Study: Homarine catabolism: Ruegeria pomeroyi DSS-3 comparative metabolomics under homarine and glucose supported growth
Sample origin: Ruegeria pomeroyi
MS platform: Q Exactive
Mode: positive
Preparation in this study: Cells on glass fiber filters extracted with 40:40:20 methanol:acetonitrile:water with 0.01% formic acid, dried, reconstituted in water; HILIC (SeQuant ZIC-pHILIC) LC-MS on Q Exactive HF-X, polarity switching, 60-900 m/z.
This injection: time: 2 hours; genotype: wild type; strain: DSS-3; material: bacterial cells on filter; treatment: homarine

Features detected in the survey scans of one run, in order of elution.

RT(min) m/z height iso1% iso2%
5.62 195.1236 1.4e5 - -
5.62 100.0511 1.3e5 - -
5.62 123.0556 1.3e5 - -
5.62 145.0972 1.3e5 - -
5.62 203.1036 1.1e5 - -
5.62 182.1035 1.1e5 - -
5.62 195.0880 1.1e5 - -
5.62 111.0669 9.6e4 - -
5.62 139.0616 7.9e4 - -
5.62 107.0608 7.6e4 - -
5.62 84.0563 7.4e4 - -
5.62 87.0923 7.0e4 - -
5.62 127.0615 6.1e4 - -
5.62 166.0723 6.0e4 - -
5.62 251.1268 5.8e4 - -
5.62 130.0614 5.5e4 - -
5.62 127.0504 5.5e4 - -
5.62 85.0402 4.8e4 - -
5.62 157.0973 4.6e4 - -
5.62 217.1076 4.5e4 - -
5.62 257.1503 4.0e4 - -
5.62 114.0553 3.9e4 - -
5.62 332.1853 2.9e4 - -
5.64 330.0600 2.4e4 - -
5.64 469.9383 2.2e4 - -
5.64 355.3683 2.0e4 - -
5.64 182.0481 1.7e4 - -
5.64 227.2006 1.6e4 - -
5.65 167.0898 7.6e4 - -
5.67 140.9592 4.2e4 - -
5.67 193.0949 3.6e4 - -
5.67 275.1754 3.4e4 - -
5.67 69.0455 2.9e4 - -
5.67 215.0879 2.4e4 - -
5.68 140.1435 1.2e5 - -
5.68 193.1588 3.6e4 - -
5.68 278.9032 3.1e4 - -
5.68 306.1813 2.4e4 - -
5.70 161.1074 1.8e5 - -
5.70 179.1625 4.5e4 - -
5.70 170.0597 4.4e4 - -
5.70 144.9276 4.0e4 - -
5.70 126.0915 2.9e4 - -
5.70 405.1997 2.9e4 - -
5.70 475.2977 2.8e4 - -
5.71 104.0374 4.3e4 - -
5.71 680.4797 3.7e4 - -
5.71 180.1019 2.9e4 - -
5.71 186.1853 2.5e4 - -
5.73 105.0451 6.6e4 - -
5.73 127.1249 5.8e4 - -
5.73 335.1578 2.8e4 - -
5.73 278.2114 2.5e4 - -
5.74 112.1125 3.5e4 - -
5.76 241.1547 1.3e5 - -
5.76 445.1651 2.9e4 - -
5.78 88.0763 1.7e5 - -
5.78 316.1885 1.3e5 - -
5.78 274.2741 7.3e4 - -
5.78 94.0456 5.7e4 - -
5.78 229.1993 3.9e4 - -
5.79 88.1127 3.9e4 - -
5.79 162.0088 3.4e4 - -
5.79 89.0352 2.5e4 - -
5.81 536.1656 7.8e4 - -
5.81 173.1303 5.3e4 - -
5.81 208.1696 4.9e4 - -
5.81 66.0346 3.4e4 - -
5.82 123.0919 1.7e5 - -
5.82 75.1005 5.9e4 - -
5.82 384.3585 5.0e4 - -
5.82 140.0622 4.4e4 - -
5.82 67.0424 3.7e4 - -
5.84 128.1311 1.9e5 - -
5.84 91.0297 1.2e5 - -
5.85 78.0345 5.4e4 - -
5.87 198.1281 4.9e4 - -
5.87 79.0421 3.3e4 - -
5.90 400.2441 4.2e4 - -
5.91 290.2689 8.0e4 - -
5.91 61.0486 2.7e4 - -
5.93 226.1591 7.4e4 - -
5.93 277.0951 6.1e4 - -
5.93 336.3262 5.4e4 - -
5.93 243.2069 4.5e4 - -
5.95 123.0809 4.2e4 - -
5.98 60.0582 1.1e5 - -
5.98 339.2642 7.1e4 - -
5.99 88.0763 1.9e5 - -
5.99 201.1367 1.6e5 - -
5.99 151.1312 5.8e4 - -
6.01 98.0879 7.5e4 - -
6.01 140.0623 6.4e4 - -
6.01 97.0402 5.4e4 - -
6.03 141.5104 1.2e5 - -
6.03 144.0870 1.1e5 - -
6.03 141.0429 1.0e5 - -
6.03 140.6394 9.9e4 - -
6.03 197.1117 7.8e4 - -
6.03 400.8875 5.9e4 - -
6.03 161.0921 5.8e4 - -
6.03 123.8605 5.6e4 - -
6.04 84.0644 1.6e5 - -
6.04 141.1052 1.0e5 - -
6.04 82.0532 6.9e4 - -
6.04 256.1656 6.2e4 - -
6.04 127.0870 5.6e4 - -
6.04 95.0689 4.5e4 - -
6.06 93.0408 8.5e4 - -
6.06 106.0530 7.0e4 - -
6.07 78.0345 1.1e5 - -
6.07 137.1157 8.2e4 - -
6.07 161.0962 7.8e4 - -
6.09 119.0606 1.9e5 - -
6.09 158.1178 1.0e5 - -
6.09 175.1231 1.0e5 - -
6.09 125.1075 5.7e4 - -
6.10 105.0452 1.0e5 - -
6.10 284.1970 7.0e4 - -
6.10 212.1436 6.3e4 - -
6.10 75.1005 5.4e4 - -
6.12 141.1621 6.9e4 - -
6.12 140.9852 5.3e4 - -
6.13 100.0762 1.7e5 - -
6.13 220.1333 9.2e4 - -
6.13 492.3240 8.6e4 - -
6.13 226.8187 7.6e4 - -
6.13 123.0809 4.7e4 - -
6.13 198.1490 4.6e4 - -
6.15 81.0454 1.5e5 - -
6.15 91.0297 1.4e5 - -
6.15 163.0559 1.3e5 - -
6.15 139.0521 1.2e5 - -
6.15 96.0450 1.1e5 - -
6.15 96.0767 8.7e4 - -
6.15 313.1436 6.3e4 - -
6.16 343.2957 8.0e4 - -
6.16 384.3586 6.0e4 - -
6.18 274.2742 5.4e4 - -
6.18 145.0971 4.6e4 - -
6.20 311.2329 2.9e4 - -
6.21 124.0873 1.8e5 - -
6.21 102.0667 1.3e5 - -
6.21 126.0664 1.3e5 - -
6.21 125.0823 1.2e5 - -
6.21 113.0713 9.5e4 - -
6.21 114.0667 9.0e4 - -
6.21 89.0352 6.4e4 - -
6.21 84.0565 5.1e4 - -
6.21 313.1759 4.4e4 - -
6.21 115.0506 4.1e4 - -
6.21 568.2965 4.0e4 - -
6.23 116.1073 6.9e4 - -
6.23 226.1592 5.1e4 - -
6.23 277.0951 4.2e4 - -
6.23 316.2848 3.5e4 - -
6.24 198.1281 4.3e4 - -
6.24 332.1854 4.0e4 - -
6.24 104.0374 3.7e4 - -
6.26 256.2636 4.1e4 - -
6.26 244.2637 4.0e4 - -
6.26 133.0762 3.0e4 - -
6.26 342.2026 2.6e4 - -
6.26 189.1388 2.4e4 - -
6.27 142.1228 3.4e4 - -
6.27 171.1381 2.5e4 - -
6.27 175.1483 1.9e4 - -
6.30 180.1020 2.8e4 - -
6.30 148.0950 1.7e4 - -
6.32 164.1365 2.6e4 - -
6.32 397.2699 2.0e4 - -
6.34 392.2877 2.8e4 - -
6.34 186.1854 1.9e4 - -
6.34 135.1170 1.8e4 - -
6.34 67.0299 1.6e4 - -
6.35 154.0976 3.0e4 - -
6.35 152.0819 2.2e4 - -
6.37 117.0662 5.1e4 - -
6.37 128.0821 4.3e4 - -
6.37 85.0403 1.7e4 - -
6.37 225.1964 1.6e4 - -
6.39 60.0582 8.2e4 - -
6.39 195.0273 6.7e4 - -
6.39 156.1021 4.7e4 - -
6.39 244.1910 3.2e4 - -
6.39 165.1388 3.1e4 - -
6.39 98.9847 2.8e4 - -
6.39 133.0635 2.6e4 - -
6.39 186.2217 2.6e4 - -
6.39 224.1646 2.3e4 - -
6.39 65.0268 2.0e4 - -
6.39 122.5474 1.9e4 - -
6.39 181.1224 1.9e4 - -
6.39 256.2273 1.8e4 - -
6.39 132.0559 1.8e4 - -
6.39 121.0889 1.8e4 - -
6.39 181.1700 1.7e4 - -
6.39 610.1841 1.7e4 - -
6.39 286.2490 1.6e4 - -
6.40 537.1661 2.2e4 - -
